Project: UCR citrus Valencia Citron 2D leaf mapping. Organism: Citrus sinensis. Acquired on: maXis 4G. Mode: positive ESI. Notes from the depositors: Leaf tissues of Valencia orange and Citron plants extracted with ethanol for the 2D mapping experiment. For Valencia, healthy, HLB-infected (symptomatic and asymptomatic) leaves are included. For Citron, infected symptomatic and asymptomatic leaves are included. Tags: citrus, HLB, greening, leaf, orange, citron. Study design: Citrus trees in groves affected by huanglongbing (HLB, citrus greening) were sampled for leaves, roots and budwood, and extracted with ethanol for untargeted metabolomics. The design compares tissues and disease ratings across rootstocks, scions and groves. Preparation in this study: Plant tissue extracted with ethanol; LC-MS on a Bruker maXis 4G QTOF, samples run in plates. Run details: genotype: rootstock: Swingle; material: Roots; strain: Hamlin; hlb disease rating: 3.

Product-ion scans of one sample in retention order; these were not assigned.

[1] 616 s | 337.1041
m/z | 90.972 | 185.049 | 199.025 | 213.043 | 229.080 | 236.025 | 247.089 | 259.095 | 294.162 | 295.844 | 296.187 | 310.845 | 315.089 | 337.103
Rel. Int. | 81 | 85 | 81 | 120 | 115 | 77 | 120 | 98 | 132 | 107 | 85 | 94 | 120 | 999

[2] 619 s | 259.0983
m/z | 173.031 | 189.056 | 201.056 | 203.071 | 205.053 | 213.054 | 217.049 | 227.073 | 229.049 | 230.056 | 231.067 | 243.063 | 252.954 | 259.096
Rel. Int. | 22 | 42 | 24 | 27 | 63 | 26 | 24 | 43 | 172 | 35 | 46 | 57 | 23 | 999

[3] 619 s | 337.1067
m/z | 95.086 | 107.969 | 135.030 | 135.124 | 157.899 | 203.178 | 300.877 | 306.885 | 308.919 | 309.915 | 312.928 | 317.180 | 331.013 | 337.105
Rel. Int. | 95 | 68 | 72 | 85 | 82 | 55 | 75 | 95 | 99 | 58 | 112 | 75 | 89 | 999

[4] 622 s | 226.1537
m/z | 90.977 | 131.053 | 143.960 | 159.048 | 161.969 | 175.036 | 179.988 | 184.986 | 185.095 | 187.043 | 189.052 | 199.041 | 212.144 | 213.056
Rel. Int. | 291 | 543 | 699 | 951 | 437 | 592 | 349 | 485 | 340 | 466 | 369 | 291 | 466 | 999

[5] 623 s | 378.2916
m/z | 112.028 | 121.034 | 167.026 | 223.048 | 245.152 | 259.089 | 267.271 | 268.275 | 341.238 | 341.304 | 342.320 | 359.252 | 359.313 | 378.292
Rel. Int. | 61 | 87 | 68 | 78 | 91 | 52 | 143 | 97 | 94 | 215 | 77 | 165 | 80 | 999

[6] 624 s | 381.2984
m/z | 112.025 | 149.013 | 257.076 | 266.194 | 313.142 | 321.195 | 353.219 | 358.712 | 359.248 | 360.244 | 373.288 | 378.793 | 379.294 | 381.296
Rel. Int. | 14 | 20 | 30 | 15 | 57 | 12 | 12 | 12 | 29 | 19 | 28 | 125 | 81 | 999

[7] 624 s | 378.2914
m/z | 211.112 | 223.052 | 245.169 | 254.155 | 267.267 | 313.158 | 327.244 | 341.236 | 341.306 | 359.247 | 359.313 | 360.248 | 360.319 | 378.289
Rel. Int. | 39 | 128 | 92 | 43 | 122 | 115 | 44 | 188 | 230 | 196 | 80 | 64 | 44 | 999

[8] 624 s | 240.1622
m/z | 81.069 | 93.024 | 97.102 | 98.973 | 117.101 | 127.144 | 131.003 | 137.130 | 148.976 | 149.011 | 167.021 | 208.141 | 217.150 | 226.152
Rel. Int. | 88 | 103 | 185 | 94 | 109 | 109 | 217 | 112 | 120 | 779 | 215 | 232 | 561 | 999

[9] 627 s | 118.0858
m/z | 94.942 | 104.939 | 115.970 | 118.086
Rel. Int. | 52 | 31 | 81 | 999

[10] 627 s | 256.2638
m/z | 125.960 | 135.080 | 143.044 | 201.056 | 202.030 | 205.051 | 206.954 | 216.058 | 217.054 | 229.033 | 229.050 | 233.903 | 236.089 | 256.266
Rel. Int. | 34 | 47 | 40 | 100 | 67 | 47 | 58 | 43 | 143 | 65 | 129 | 54 | 41 | 999

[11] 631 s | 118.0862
m/z | 116.971 | 117.959 | 118.086
Rel. Int. | 148 | 163 | 999

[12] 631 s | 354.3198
m/z | 81.066 | 95.017 | 263.886 | 300.929 | 308.898 | 324.713 | 324.904 | 331.302 | 332.209 | 332.959 | 333.292 | 349.310 | 352.241 | 354.320
Rel. Int. | 160 | 448 | 160 | 151 | 226 | 151 | 155 | 655 | 155 | 155 | 151 | 273 | 170 | 999

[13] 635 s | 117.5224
m/z | 76.935 | 78.032 | 112.952
Rel. Int. | 999 | 666 | 966

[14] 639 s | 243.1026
m/z | 133.038 | 134.993 | 172.052 | 173.057 | 177.046 | 180.125 | 187.108 | 188.043 | 189.053 | 190.058 | 193.908 | 201.039 | 227.066 | 243.100
Rel. Int. | 110 | 115 | 143 | 152 | 120 | 115 | 147 | 138 | 479 | 198 | 115 | 262 | 212 | 999

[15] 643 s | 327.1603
m/z | 168.054 | 185.060 | 211.075 | 220.951 | 239.073 | 240.078 | 241.052 | 243.881 | 261.889 | 271.100 | 285.111 | 297.106 | 312.138 | 327.158
Rel. Int. | 78 | 68 | 60 | 76 | 81 | 81 | 91 | 64 | 111 | 132 | 237 | 95 | 58 | 999

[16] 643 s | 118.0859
m/z | 116.969 | 117.957 | 118.046 | 118.087
Rel. Int. | 81 | 176 | 44 | 999

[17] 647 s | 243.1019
m/z | 80.951 | 83.088 | 131.048 | 153.963 | 175.037 | 175.993 | 187.032 | 189.054 | 195.091 | 212.046 | 220.904 | 228.042 | 238.917 | 243.100
Rel. Int. | 128 | 105 | 192 | 101 | 119 | 133 | 105 | 687 | 128 | 124 | 105 | 110 | 229 | 999

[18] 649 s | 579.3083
m/z | 80.944 | 185.049 | 218.851 | 265.082 | 337.103 | 338.105 | 349.141 | 361.248 | 398.075 | 418.993 | 422.824 | 561.504 | 576.488 | 579.307
Rel. Int. | 85 | 95 | 82 | 404 | 109 | 95 | 92 | 105 | 82 | 82 | 95 | 85 | 102 | 999

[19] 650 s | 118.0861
m/z | 97.010 | 118.086
Rel. Int. | 64 | 999

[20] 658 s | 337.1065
m/z | 121.100 | 152.100 | 179.111 | 184.887 | 187.074 | 191.027 | 268.874 | 288.888 | 290.097 | 294.178 | 305.838 | 308.186 | 308.895 | 337.109
Rel. Int. | 56 | 131 | 100 | 72 | 80 | 135 | 127 | 92 | 80 | 151 | 76 | 147 | 84 | 999

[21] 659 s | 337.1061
m/z | 107.962 | 158.965 | 213.925 | 218.874 | 218.917 | 229.086 | 242.159 | 268.175 | 282.098 | 293.119 | 294.137 | 308.897 | 331.224 | 337.106
Rel. Int. | 115 | 64 | 151 | 73 | 105 | 87 | 119 | 78 | 128 | 87 | 60 | 87 | 87 | 999

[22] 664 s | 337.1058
m/z | 96.091 | 99.059 | 107.088 | 157.892 | 214.875 | 228.080 | 253.949 | 285.161 | 302.039 | 306.102 | 306.862 | 308.906 | 312.870 | 337.103
Rel. Int. | 111 | 111 | 161 | 111 | 86 | 100 | 90 | 104 | 90 | 111 | 79 | 75 | 75 | 999

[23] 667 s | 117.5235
m/z | 84.999
Rel. Int. | 999

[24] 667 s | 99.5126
m/z | 74.940 | 90.497 | 97.009 | 99.509
Rel. Int. | 197 | 302 | 999 | 453

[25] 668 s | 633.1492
m/z | 223.068 | 250.159 | 310.072 | 310.107 | 338.101 | 340.099 | 356.069 | 357.063 | 372.108 | 373.103 | 374.102 | 587.257 | 588.259 | 633.151
Rel. Int. | 16 | 40 | 18 | 67 | 46 | 16 | 27 | 17 | 29 | 21 | 21 | 33 | 32 | 999

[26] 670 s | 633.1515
m/z | 171.100 | 223.060 | 250.156 | 339.111 | 357.068 | 371.105 | 373.098 | 447.123 | 447.152 | 518.311 | 566.735 | 587.251 | 589.268 | 633.150
Rel. Int. | 40 | 41 | 48 | 50 | 45 | 65 | 40 | 36 | 38 | 38 | 37 | 68 | 77 | 999

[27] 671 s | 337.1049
m/z | 177.981 | 195.053 | 254.857 | 271.852 | 272.839 | 274.911 | 288.870 | 294.890 | 297.100 | 298.322 | 304.045 | 311.831 | 335.216 | 337.102
Rel. Int. | 55 | 95 | 70 | 66 | 81 | 107 | 59 | 62 | 62 | 125 | 59 | 99 | 66 | 999

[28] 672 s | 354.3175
m/z | 77.005 | 101.039 | 107.055 | 111.115 | 124.090 | 131.088 | 238.097 | 285.066 | 313.293 | 331.304 | 332.312 | 340.261 | 349.310 | 354.321
Rel. Int. | 75 | 49 | 49 | 59 | 67 | 75 | 53 | 75 | 79 | 833 | 109 | 49 | 148 | 999

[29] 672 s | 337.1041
m/z | 103.081 | 153.163 | 218.860 | 229.089 | 249.181 | 252.849 | 263.882 | 264.829 | 265.071 | 288.836 | 306.092 | 311.869 | 335.251 | 337.104
Rel. Int. | 171 | 73 | 55 | 107 | 98 | 213 | 102 | 90 | 64 | 124 | 81 | 209 | 179 | 999

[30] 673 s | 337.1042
m/z | 111.118 | 171.033 | 190.902 | 191.187 | 217.157 | 229.085 | 242.835 | 247.861 | 290.099 | 306.875 | 308.904 | 311.883 | 335.186 | 337.101
Rel. Int. | 118 | 87 | 83 | 157 | 92 | 201 | 100 | 57 | 105 | 57 | 144 | 105 | 113 | 999
